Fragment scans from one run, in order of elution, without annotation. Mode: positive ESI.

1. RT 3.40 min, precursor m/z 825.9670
x: [825.9742,581.9257,822.0277,501.9927,233.0751,318.9096,245.8629,539.0731,260.9088,612.9509,263.8628,309.8596,761.4526,339.2166,693.9772,757.0261,695.2054,337.0848,583.9520,479.0628,822.0688,539.1970,483.1761,358.9004,699.3836,795.0096,263.9053,817.1567]
intensity: [100,39,36,33,32,30,25,22,22,22,21,19,18,18,17,17,17,16,15,15,14,13,13,12,11,11,10,9]

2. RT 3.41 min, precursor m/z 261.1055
x: [261.1086,184.9232,255.8992,191.1265]
intensity: [100,11,10,6]

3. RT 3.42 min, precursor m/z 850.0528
x: [808.0054,850.0522,809.0181,319.9328,537.1766,675.9385,461.9880,368.9741,585.0366,788.0047,249.8988,807.8838,794.5615,626.8103,319.8761,337.9352,808.9723,569.0563,675.9999,694.9319,257.9521,563.9669,642.9095,184.9581,245.9134,337.1005,359.9617,543.0593]
intensity: [100,44,21,19,16,16,16,16,15,15,15,14,13,13,12,12,11,10,10,10,10,10,10,10,9,9,9,9]

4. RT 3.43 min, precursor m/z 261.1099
x: [261.1123,177.0164]
intensity: [100,21]

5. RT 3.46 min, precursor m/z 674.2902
x: [163.0760,343.1168,149.0581,164.0651,365.1386,343.1557,315.1094,389.0604,268.8949,357.2307,421.1101,331.2043,315.0592,163.0410,636.3121,639.3406,340.9968,593.0236,419.1439,339.2163,365.0647,343.0707,379.1205,344.1398]
intensity: [100,23,20,18,17,14,14,12,11,10,10,10,9,9,9,9,8,7,6,6,6,5,5,5]

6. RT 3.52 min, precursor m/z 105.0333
x: [105.0351,95.0471]
intensity: [100,12]

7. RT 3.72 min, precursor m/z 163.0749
x: [105.0323,125.9972,107.0634]
intensity: [100,20,17]

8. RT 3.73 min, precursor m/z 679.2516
x: [365.1324,337.1043,366.1413,338.1069,367.1310,337.0573,366.0805]
intensity: [100,65,23,10,10,7,6]

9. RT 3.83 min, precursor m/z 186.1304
x: [186.1294,163.1138,127.1011,167.1090,181.1098,171.1458,163.0889,168.1105,145.1036,169.1201,109.0735,181.9483]
intensity: [100,79,40,22,22,20,16,15,14,13,13,5]

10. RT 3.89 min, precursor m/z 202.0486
x: [202.0485,184.9204,183.0302,167.0257,177.9891,186.1095,135.1202,129.9942]
intensity: [100,17,15,14,14,13,12,10]

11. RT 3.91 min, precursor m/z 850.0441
x: [807.9794,808.0261,850.0433,346.9783,299.9303,289.0343,807.8210,807.7742,808.9114,563.9777,637.9178,417.0300,667.2294,655.9995,228.8741,533.6509,675.9112,233.0454,317.0715,564.9884,255.9841,451.8341,808.9989,563.9141,357.9492,639.3636,295.9546,337.0476]
intensity: [100,66,63,24,21,20,19,19,19,17,16,16,15,15,14,14,14,14,13,13,13,13,13,13,12,12,12,12]

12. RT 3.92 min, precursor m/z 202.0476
x: [141.0735,178.9998,195.9269,171.0430,151.0707,173.1257,156.1515]
intensity: [100,100,85,71,70,65,17]

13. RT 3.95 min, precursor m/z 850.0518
x: [807.9946,675.9812,359.9454,808.9907,125.0604,471.9452,475.9575,338.0433,808.8703,810.1324,452.9195,228.9185,328.9861,513.0114,319.9392,637.3544,839.8210,848.0946,149.0480,227.8657,557.9645,317.9143,807.8823,523.9240,693.9806,373.2199,439.9829,808.2236]
intensity: [100,33,26,26,23,17,17,16,16,15,15,15,14,14,14,14,14,14,13,13,13,13,12,12,12,12,12,11]

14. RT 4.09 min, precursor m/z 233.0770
x: [233.0763,91.0536,211.0650,179.1108,189.0390,184.8627,178.0708,191.0260,191.0802,167.1546]
intensity: [100,9,5,4,4,4,3,3,2,1]

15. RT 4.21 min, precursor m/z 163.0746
x: [163.0721,105.0030,105.0385,105.0196,105.9414]
intensity: [100,11,8,5,4]

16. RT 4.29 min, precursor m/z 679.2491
x: [365.1350,337.1037,366.1379,338.1093]
intensity: [100,36,27,9]

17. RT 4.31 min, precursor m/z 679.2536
x: [365.1339,337.0984,366.1375,338.1095,366.0851]
intensity: [100,49,21,8,4]

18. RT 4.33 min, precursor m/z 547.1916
x: [337.1027,338.1097,233.0747,338.0795,337.0298]
intensity: [100,13,12,10,5]

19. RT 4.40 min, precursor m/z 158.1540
x: [158.1561,102.0945,125.0046,141.0935]
intensity: [100,17,13,10]

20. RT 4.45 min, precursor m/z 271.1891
x: [259.0562,156.0855,85.0666,137.1118,229.2287,254.1319,149.0525,245.0852,251.0244]
intensity: [100,99,93,83,79,63,55,36,33]

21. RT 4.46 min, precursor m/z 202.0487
x: [202.0466,174.1291,177.9613,186.0549]
intensity: [100,10,9,8]

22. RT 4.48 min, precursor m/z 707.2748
x: [365.1352,366.1376,409.0529,337.0982,450.0797,373.0707,407.0322,331.1962,627.9920,279.0115,702.0331,609.0259,425.2311,453.3031,577.9977,363.3042,305.0108,339.0311,365.0264,414.9052,338.0799,408.0601,598.2584,337.0544,598.0578,320.2029,665.0727,345.1393]
intensity: [100,24,24,12,12,11,10,9,8,8,8,8,7,7,7,7,7,6,6,6,6,6,6,5,5,5,5,5]

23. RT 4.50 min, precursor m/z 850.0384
x: [807.9860,808.0318,850.0414,228.9061,807.8984,809.0073,411.9432,846.9608,536.9743,193.0833,392.0301,105.0353,236.9387,389.0845,429.9431,409.9458,552.0163,388.9923,586.2464,675.9765,808.8997,339.9320,655.9825,806.0112,272.9091,250.8661,245.9529,807.3952]
intensity: [100,42,28,27,23,22,15,14,13,12,12,11,11,11,11,10,10,10,10,10,10,10,10,10,9,9,9,9]

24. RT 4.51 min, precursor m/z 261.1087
x: [261.1053,127.0782,189.1557]
intensity: [100,7,4]

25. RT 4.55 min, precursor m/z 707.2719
x: [365.1290,366.1361,409.0538,338.0919,134.0396,367.1329,243.0977,229.8654,408.0713,452.0998,410.0332,337.1026,367.1953,249.0429,425.1082,265.0674,453.2959,240.0306,418.0642,377.9388,408.0235,488.9868,365.0578,367.0357]
intensity: [100,15,12,10,9,8,7,7,6,6,6,5,5,5,5,4,4,4,4,4,4,4,4,4]

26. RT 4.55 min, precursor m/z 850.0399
x: [808.0002,850.0434,287.1686,560.2983,233.0779,723.1060,675.9322,676.9267,411.9341,292.9025,245.8942,636.9816,410.9550,173.9963,543.8461,338.1134,807.8779,526.8288,563.9821,337.0964,536.8917,583.9572,752.9421,449.9639,675.9891,845.9392,701.3987,847.0927]
intensity: [100,73,24,20,17,17,16,16,16,15,14,14,13,13,13,12,12,12,12,11,11,11,11,11,11,11,10,10]

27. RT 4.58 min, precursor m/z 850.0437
x: [808.0056,807.9608,850.0538,807.8905,340.2217,492.0868,533.0553,320.9244,655.9796,379.0293,637.3508,807.7523,277.9650,287.0055,239.0870,675.9752,469.9641,348.9821,440.9715,807.6962,263.1284,289.1920,807.8282,847.9104,808.1751,248.9140,245.1626,246.9068]
intensity: [100,39,31,17,17,12,12,12,12,11,11,10,10,10,10,10,10,9,9,9,9,8,8,8,8,7,7,7]

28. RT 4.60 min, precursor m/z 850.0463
x: [807.9639,808.0139,850.0535,365.1311,161.0204,563.9839,593.3057,809.9344,675.9326,808.9863,359.9529,675.9854,544.9702,807.8896,431.8618,403.0616,247.9227,297.0589,319.9214,448.9444,565.9067,588.2546,320.9041,371.1114,655.9854,277.9589,565.9830,533.1104]
intensity: [100,95,31,23,21,20,19,19,18,18,18,18,17,17,15,15,14,14,14,14,14,14,13,13,13,12,12,12]

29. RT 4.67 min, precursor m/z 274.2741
x: [169.0852,195.0123,257.2738,223.1996,227.9574,258.1332,231.0349]
intensity: [100,79,64,61,54,52,49]

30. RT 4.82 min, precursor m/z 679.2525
x: [365.1348,337.1059,366.1373,338.1074]
intensity: [100,37,17,9]

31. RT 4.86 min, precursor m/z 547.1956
x: [337.1043,338.1068,233.0749,337.0131,233.0515,339.0941]
intensity: [100,18,11,9,5,4]

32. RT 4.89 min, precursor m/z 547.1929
x: [337.1023,338.1109,233.0752,234.0765,233.0321,339.0936]
intensity: [100,30,21,8,6,5]

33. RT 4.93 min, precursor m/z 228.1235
x: [211.0941,149.0573,211.0520,127.0941,118.9924,105.0391,212.0888,189.0402,191.1114,186.9886,211.9568,209.0524,225.2549]
intensity: [100,77,31,26,25,23,19,17,17,14,10,5,4]

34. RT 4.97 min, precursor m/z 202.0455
x: [202.0488,115.9969,105.0206,181.1586]
intensity: [100,14,12,7]

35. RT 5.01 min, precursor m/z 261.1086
x: [261.1073,260.1336,261.0601]
intensity: [100,11,4]

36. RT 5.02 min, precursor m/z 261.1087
x: [261.1081,183.1257,243.1019,193.1245,219.0301,165.1251]
intensity: [100,13,8,7,6,5]

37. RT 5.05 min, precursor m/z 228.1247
x: [149.0556,211.0931,173.1523,209.1503,106.0406,150.0934,195.1164,149.0824]
intensity: [100,48,17,15,15,11,10,4]

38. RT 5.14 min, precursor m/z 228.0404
x: [211.0927,149.0543,212.1055,212.0656,150.0483,149.0054,150.0641,192.1903,105.0244,97.0348,210.1438,209.1426,191.1845,204.9593,160.9921,149.0204,222.8149]
intensity: [100,65,32,21,16,15,15,14,14,13,13,12,10,10,10,9,7]

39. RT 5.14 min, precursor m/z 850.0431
x: [808.0077,807.9521,675.9943,332.2220,337.1125,373.0020,808.9603,563.9673,808.8569,227.9299,337.0904,850.0557,532.8492,226.9021,695.9795,478.0252,808.3170,304.8118,488.0755,267.9929,637.3322,635.9338,319.9173,288.0192,338.9611,543.9285,411.9413,506.9632]
intensity: [100,41,23,17,16,16,14,13,13,13,12,12,11,11,11,11,11,10,10,10,10,9,9,8,8,7,7,7]

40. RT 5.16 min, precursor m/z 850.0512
x: [807.9999,809.0198,807.9284,675.9849,578.0803,535.2444,365.1401,440.8431,346.9209,609.3207,808.9407,471.9897,255.0734,197.0078,337.0948,384.9118,571.0355,300.9810,564.9448,433.9613,233.9501,362.6971,473.0994,438.0339,834.5033,321.9595,811.4478,649.3693]
intensity: [100,48,44,23,21,19,17,17,17,17,17,16,16,16,15,15,15,15,15,14,14,14,14,13,13,13,13,12]

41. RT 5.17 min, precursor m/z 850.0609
x: [808.0046,850.0613,809.0084,245.9423,337.0832,173.9984,809.9551,538.3082,564.9854,325.2093,248.8668,247.9396,324.9355,338.0898,807.8945,233.0708,538.9377,261.1109,219.0514,299.9241,813.2120,195.9070,431.9434,696.9857,740.9231,366.9625,515.1844,656.9956]
intensity: [100,29,24,17,17,16,15,15,13,12,12,11,11,11,11,10,10,10,10,9,9,9,8,8,8,8,8,8]

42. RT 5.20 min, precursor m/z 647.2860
x: [337.1032,437.1974,438.1971,315.1180,149.0569,438.1505,439.1999,233.0856]
intensity: [100,60,23,12,9,6,4,4]

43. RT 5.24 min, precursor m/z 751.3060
x: [437.1964,438.2024,131.0827,392.0911,337.1043,338.1186,391.0855,438.1046,475.8842,377.0460,594.6588,351.1295,471.0380,339.2302,233.0694,366.1113,337.0461,416.1985,437.1230,577.0248,437.0525,516.1437,711.9903,421.0078]
intensity: [100,25,14,11,11,9,9,9,9,8,8,7,7,7,7,7,6,6,6,6,6,6,5,4]

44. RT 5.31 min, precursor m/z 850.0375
x: [807.9897,216.9276,267.0350,413.2603,696.9946,808.8967,808.9196,298.9148,675.9874,337.1048,809.0057,228.9122,441.9703,388.9612,583.9808,359.9089,498.9171,431.9435,593.4095,850.0496,807.7685,807.9052,175.9803,365.1365,421.9619,847.3028,807.7226,637.3507]
intensity: [100,29,27,20,19,19,18,18,18,16,16,15,15,14,14,13,13,13,13,13,12,12,11,10,10,10,10,10]

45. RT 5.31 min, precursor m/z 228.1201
x: [211.0949,149.0565,105.0316,212.0968,191.1440,150.0546,139.1221,103.0792]
intensity: [100,49,43,27,21,20,16,7]

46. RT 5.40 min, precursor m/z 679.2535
x: [365.1335,337.1020,366.1359,338.1087,365.0612]
intensity: [100,62,23,15,4]

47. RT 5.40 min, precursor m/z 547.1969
x: [337.1023,338.1071,338.0803,339.1053,233.0725]
intensity: [100,15,12,7,6]

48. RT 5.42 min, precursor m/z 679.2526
x: [365.1355,337.1010,366.1337,365.0790,338.1024]
intensity: [100,44,18,8,7]

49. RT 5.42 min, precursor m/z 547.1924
x: [337.1035,338.1035,233.0729,337.2073,339.1696]
intensity: [100,20,16,7,4]

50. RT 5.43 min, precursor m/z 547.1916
x: [337.1004,233.0697,338.1010,234.0778,339.1170,246.2108]
intensity: [100,18,13,7,6,4]

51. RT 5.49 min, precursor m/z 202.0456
x: [202.0483,150.1008,178.9980,161.9980,185.0425,163.0338]
intensity: [100,14,12,10,7,6]

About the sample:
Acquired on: maXis
Run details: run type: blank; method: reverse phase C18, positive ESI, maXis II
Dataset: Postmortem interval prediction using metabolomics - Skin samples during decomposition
